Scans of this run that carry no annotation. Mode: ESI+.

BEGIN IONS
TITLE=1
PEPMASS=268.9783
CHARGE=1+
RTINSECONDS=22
60.9979 6
70.9762 8
71.0779 7
76.9336 6
85.9904 8
95.1202 6
101.9577 7
121.8992 7
151.9443 7
164.9756 5
165.8708 6
170.1842 7
172.9163 7
194.1959 7
216.8481 7
221.0374 7
227.8743 7
263.0670 7
268.9783 100
END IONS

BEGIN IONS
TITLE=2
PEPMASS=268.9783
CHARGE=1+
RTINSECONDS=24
68.0916 6
77.8831 7
87.1128 7
88.0750 7
115.9289 7
142.9661 6
162.0513 7
166.0840 11
194.7659 8
255.9301 7
268.9782 100
END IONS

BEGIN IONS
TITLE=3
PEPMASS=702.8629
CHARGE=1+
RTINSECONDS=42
90.9763 36
158.9639 70
226.9512 100
END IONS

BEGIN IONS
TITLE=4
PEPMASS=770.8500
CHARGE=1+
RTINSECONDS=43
90.9763 26
158.9639 50
226.9513 100
END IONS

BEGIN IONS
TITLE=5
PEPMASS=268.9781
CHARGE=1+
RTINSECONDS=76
53.9626 6
77.0296 6
91.0564 6
103.1109 11
108.9184 6
118.1021 6
125.8750 6
166.8805 6
173.0382 6
181.2194 5
211.0080 6
215.8461 6
237.8131 7
251.7871 7
252.2850 6
263.0579 7
268.9782 100
END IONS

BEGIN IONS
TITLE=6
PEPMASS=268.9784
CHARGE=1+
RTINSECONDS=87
52.0281 5
59.9563 5
96.0715 6
103.9522 6
115.0856 6
117.0504 6
119.8792 7
143.1545 6
152.0170 7
154.9138 6
157.9268 6
161.0645 6
169.8780 7
185.0174 6
191.0026 7
196.0139 7
233.0760 6
240.9741 7
266.9200 7
268.9781 100
END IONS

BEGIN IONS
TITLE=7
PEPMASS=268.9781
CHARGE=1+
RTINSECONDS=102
65.0932 6
89.1108 6
104.8776 6
105.9887 10
123.8485 6
149.9393 6
156.0953 7
182.8585 8
185.0211 6
217.7514 10
223.7498 6
257.9612 6
268.9781 100
END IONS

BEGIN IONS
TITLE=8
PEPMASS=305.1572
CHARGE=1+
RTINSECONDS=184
116.0884 7
117.1518 6
127.9978 7
138.9957 6
147.9117 6
195.0786 12
260.1492 11
263.1639 11
265.9596 7
272.0588 7
277.1435 6
280.8677 72
287.1642 16
305.1567 100
END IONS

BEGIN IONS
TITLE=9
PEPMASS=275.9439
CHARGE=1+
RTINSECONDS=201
74.9537 4
76.0050 4
99.8733 6
112.0658 5
115.0374 8
154.1889 5
159.0648 17
169.7962 5
215.1441 5
230.1382 31
234.9163 9
235.1690 15
237.1763 6
241.0396 9
249.0994 9
252.8731 25
252.9279 100
252.9904 5
253.9274 8
257.1169 11
267.3152 7
270.9389 5
END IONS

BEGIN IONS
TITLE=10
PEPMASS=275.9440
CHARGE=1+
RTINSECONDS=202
66.0551 4
72.9470 4
91.0076 4
109.9763 4
128.0662 5
147.1640 4
148.8515 4
157.0429 4
159.0648 12
185.0195 4
212.1281 4
215.1068 4
230.1383 25
235.1695 16
238.1071 4
249.1004 5
252.8728 24
252.9279 100
253.9282 14
257.1173 8
257.1534 5
259.1324 10
270.8835 4
270.9384 10
END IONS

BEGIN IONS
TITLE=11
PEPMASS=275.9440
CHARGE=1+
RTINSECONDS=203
100.1218 4
107.0140 4
117.8630 5
141.8469 4
149.0232 4
159.0650 14
189.9804 4
190.8827 5
221.0444 4
229.2794 4
230.0789 7
230.1381 23
233.2581 4
235.1689 9
249.1005 5
252.8731 14
252.9280 100
253.9282 10
257.1518 4
259.1334 7
268.8471 4
270.9384 5
END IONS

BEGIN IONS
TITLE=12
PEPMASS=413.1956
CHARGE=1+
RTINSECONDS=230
226.0748 26
244.0856 100
245.0891 8
262.0962 18
395.1852 14
END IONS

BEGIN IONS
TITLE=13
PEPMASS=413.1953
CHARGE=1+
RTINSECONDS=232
226.0747 27
227.0781 3
244.0854 100
245.0889 9
262.0960 19
301.1409 3
395.1850 13
396.1892 3
END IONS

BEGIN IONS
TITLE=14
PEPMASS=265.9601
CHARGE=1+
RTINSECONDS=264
71.9914 4
94.8951 5
101.9876 5
107.9961 5
115.8707 4
128.1115 6
138.1689 4
140.0728 5
220.0899 6
222.1466 14
237.1169 7
240.9639 5
241.9652 26
242.9435 8
242.9615 12
247.1329 38
247.1688 7
248.1269 6
249.1458 6
249.1856 10
250.9486 23
253.9547 6
254.9619 7
257.0034 5
265.9599 100
END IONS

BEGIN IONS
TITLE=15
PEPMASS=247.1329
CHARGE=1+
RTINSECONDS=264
66.0904 7
75.8963 8
92.0216 6
104.0035 6
127.1105 7
129.1333 6
199.0537 12
202.8289 7
204.2568 6
206.8745 6
210.7755 7
229.1223 6
240.9649 18
241.9646 100
243.9439 29
247.1330 15
END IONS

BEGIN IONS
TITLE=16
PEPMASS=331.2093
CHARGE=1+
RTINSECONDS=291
90.9965 5
114.0358 5
118.0673 5
134.1259 6
146.9526 5
149.1869 6
149.9877 6
176.7962 5
187.9718 5
206.0266 5
228.7877 6
248.7679 5
250.8108 5
273.1675 21
289.8315 5
294.2430 10
313.1805 9
320.9609 5
331.2093 100
END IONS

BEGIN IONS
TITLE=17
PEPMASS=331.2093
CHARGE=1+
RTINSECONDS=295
84.0228 4
98.8995 4
117.0048 4
161.9056 4
186.9029 4
192.2096 5
219.9903 4
245.1943 5
273.1678 16
274.1712 8
310.9429 5
312.2535 9
313.1638 4
313.1802 9
317.8607 4
331.2092 100
END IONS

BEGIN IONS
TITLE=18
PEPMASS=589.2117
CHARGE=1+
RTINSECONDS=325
230.1290 9
274.1423 12
275.1138 13
276.1089 6
281.0251 2
293.9861 2
320.1335 4
411.9102 2
447.1902 3
465.1960 2
481.1925 6
490.1929 5
492.1714 5
499.2040 8
500.8167 3
508.2038 3
510.1836 21
511.1847 6
514.1275 2
526.1783 3
526.2147 18
527.2145 3
528.1947 36
529.1988 11
537.1938 6
538.1937 4
543.2167 6
544.1896 100
545.1929 23
575.0349 7
END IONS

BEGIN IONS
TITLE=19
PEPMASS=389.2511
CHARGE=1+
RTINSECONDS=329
102.0928 2
115.8586 2
124.9965 2
138.9401 2
146.0795 2
159.0050 2
182.9926 2
186.0398 2
231.2775 2
232.0705 2
234.1034 2
241.1829 2
244.0560 2
252.8700 2
257.7531 2
266.1494 2
273.1684 4
281.0104 2
308.2230 8
322.8082 2
325.2224 2
326.2334 7
330.0859 2
331.2090 11
342.6636 2
343.2320 2
344.2429 10
360.2065 4
370.2237 4
370.2588 4
376.9418 2
382.3394 2
386.9169 2
389.2509 100
END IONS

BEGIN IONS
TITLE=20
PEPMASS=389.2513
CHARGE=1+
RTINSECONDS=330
106.0984 2
121.0373 2
161.0907 2
170.1176 4
186.8676 2
201.1132 2
204.8072 2
214.8151 2
255.1568 5
262.1065 2
273.1668 3
274.3185 2
297.0833 3
308.2231 8
313.1981 3
317.6628 2
326.2324 12
331.2100 13
344.2437 9
370.2225 4
389.2511 100
END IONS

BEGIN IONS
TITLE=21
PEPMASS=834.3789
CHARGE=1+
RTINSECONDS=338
278.0962 9
279.0803 5
285.1056 4
295.1228 2
302.1318 3
381.2284 2
392.1751 65
393.1788 9
415.2162 8
443.2103 6
512.2683 3
539.2440 22
540.2452 5
541.2036 3
640.2368 3
650.2212 32
651.2243 11
652.2374 2
721.2950 100
722.2979 30
731.2798 5
737.3261 4
749.2886 15
750.2943 4
763.3054 3
787.3424 3
806.3842 20
807.3865 10
816.3690 6
817.3584 4
END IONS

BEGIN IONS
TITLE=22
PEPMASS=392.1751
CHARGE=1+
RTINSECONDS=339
55.0473 3
70.0649 81
71.0271 3
72.8868 3
109.9511 3
112.9788 5
125.8498 3
149.9696 3
158.1067 3
158.1129 3
171.9386 3
177.1255 3
182.8372 3
217.2523 3
225.0156 3
253.8589 3
255.1899 3
261.1968 3
278.0956 100
279.0797 65
295.1242 3
295.9825 3
297.0999 3
309.0291 3
320.1531 3
366.6739 3
380.4409 3
384.8919 3
392.1754 7
END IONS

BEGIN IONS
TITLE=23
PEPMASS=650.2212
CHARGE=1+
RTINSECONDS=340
120.1060 5
126.0753 4
126.8334 4
129.9956 14
138.9007 4
164.9359 5
172.1119 21
176.9601 4
179.1691 4
211.0170 4
213.0480 11
231.0588 100
239.2531 4
241.1001 4
245.8102 7
278.0956 44
279.0800 22
339.1569 4
358.1501 4
358.2056 4
362.0593 4
367.1843 5
386.3318 4
392.1733 4
406.2302 4
414.2450 4
415.0970 4
418.5099 4
427.3892 4
432.2792 4
440.0833 8
479.6673 4
481.1067 5
499.4780 5
552.1567 4
557.1639 5
END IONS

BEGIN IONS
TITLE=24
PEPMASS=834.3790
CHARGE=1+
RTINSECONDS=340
278.0958 7
279.0798 6
285.1060 3
302.1325 4
392.1748 62
393.1783 8
415.2159 7
443.2104 5
512.2676 3
539.2433 21
540.2444 4
559.2137 2
640.2369 2
650.2207 32
651.2242 12
652.2366 3
721.2942 100
722.2966 32
731.2783 6
737.3227 5
749.2891 15
750.2899 4
763.3061 3
789.3573 2
806.3835 23
807.3868 11
816.3690 7
817.3557 5
END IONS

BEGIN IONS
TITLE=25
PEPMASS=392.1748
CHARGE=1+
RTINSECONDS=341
53.0595 5
60.9501 5
64.8869 4
70.0649 83
83.9600 4
93.9141 4
98.0216 4
104.8759 4
128.0866 5
144.0616 4
147.8563 5
151.0123 4
152.0197 4
156.1259 4
185.0175 6
190.9588 5
212.8193 5
243.1903 5
253.1313 4
254.9446 4
264.9714 5
278.0958 100
279.0799 57
295.1226 10
360.7353 4
386.4496 5
END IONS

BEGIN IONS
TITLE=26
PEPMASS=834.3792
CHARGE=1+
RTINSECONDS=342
278.0957 9
279.0807 6
285.1063 5
302.1332 4
392.1752 58
393.1595 4
393.1791 10
415.2161 7
443.2100 7
512.2672 3
539.2438 20
540.2505 4
541.2026 3
559.2181 3
650.2214 29
651.2259 10
688.3649 3
721.2950 100
722.2966 37
731.2819 3
737.3274 3
749.2905 16
750.2932 7
763.3082 3
777.7603 3
787.3418 4
789.3586 2
799.3372 2
806.3845 20
807.3821 13
816.3673 6
817.3616 6
END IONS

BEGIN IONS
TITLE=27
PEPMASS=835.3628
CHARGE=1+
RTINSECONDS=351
279.0800 16
285.1059 4
296.1068 2
302.1324 4
393.1593 53
394.1627 10
415.2163 7
443.2116 4
512.2704 3
540.2282 8
541.2313 3
641.2210 2
651.2057 48
652.2085 16
653.2230 3
722.2791 100
723.2819 43
724.2817 2
732.2640 4
733.2662 3
738.3107 5
750.2736 9
751.2778 4
764.2900 2
788.3252 3
790.3434 3
791.3779 2
807.3683 32
808.3719 15
817.3521 7
818.3536 4
END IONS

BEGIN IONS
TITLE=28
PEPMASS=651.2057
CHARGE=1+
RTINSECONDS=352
129.9957 11
172.1119 14
211.0182 4
213.0481 12
231.0587 100
235.0899 10
279.0799 64
281.0420 2
296.1073 3
382.6666 2
393.1573 5
441.0692 5
526.1590 2
END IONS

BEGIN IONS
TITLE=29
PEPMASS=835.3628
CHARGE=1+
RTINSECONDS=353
279.0798 12
285.1057 3
296.1068 2
302.1327 3
349.1697 2
393.1592 44
394.1625 8
415.2159 6
443.2119 4
512.2691 3
540.2284 9
541.2310 3
641.2206 3
651.2054 32
652.2091 13
653.2208 2
722.2789 100
723.2819 37
732.2620 5
738.3101 5
750.2738 10
751.2772 4
764.2913 3
788.3257 3
790.3419 2
791.3763 2
807.3677 24
808.3705 12
817.3527 7
818.3552 3
END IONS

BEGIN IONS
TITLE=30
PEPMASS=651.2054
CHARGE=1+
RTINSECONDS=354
129.9962 14
151.9036 6
171.9243 6
172.1126 12
189.0544 5
203.2258 5
213.0490 14
215.0556 6
218.9225 6
231.0588 100
235.0911 13
279.0803 57
345.4207 6
357.6840 5
389.9247 5
437.6568 7
455.7744 5
463.5464 6
470.4522 6
515.9047 6
517.9773 6
528.8140 6
541.2401 5
574.7441 6
618.1004 6
END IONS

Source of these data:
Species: Cyanobacteria
MS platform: LTQ Orbitrap Elite
Preparation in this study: LTQ Orbitrap Elite, high-resolution Orbitrap readout; targeted and DDA MS2 and MS3 with HCD and CID fragmentation.
Study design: High-resolution MS2 and MS3 fragmentation experiments on the cyanobacterial natural product toronamide, acquired in targeted and data-dependent modes with HCD and CID. The runs compare acquisition methods rather than biological conditions.
Material: toronamide
Run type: standard
Method: DDA MS3
Title: Toronamide high-resolution MS2 and MS3
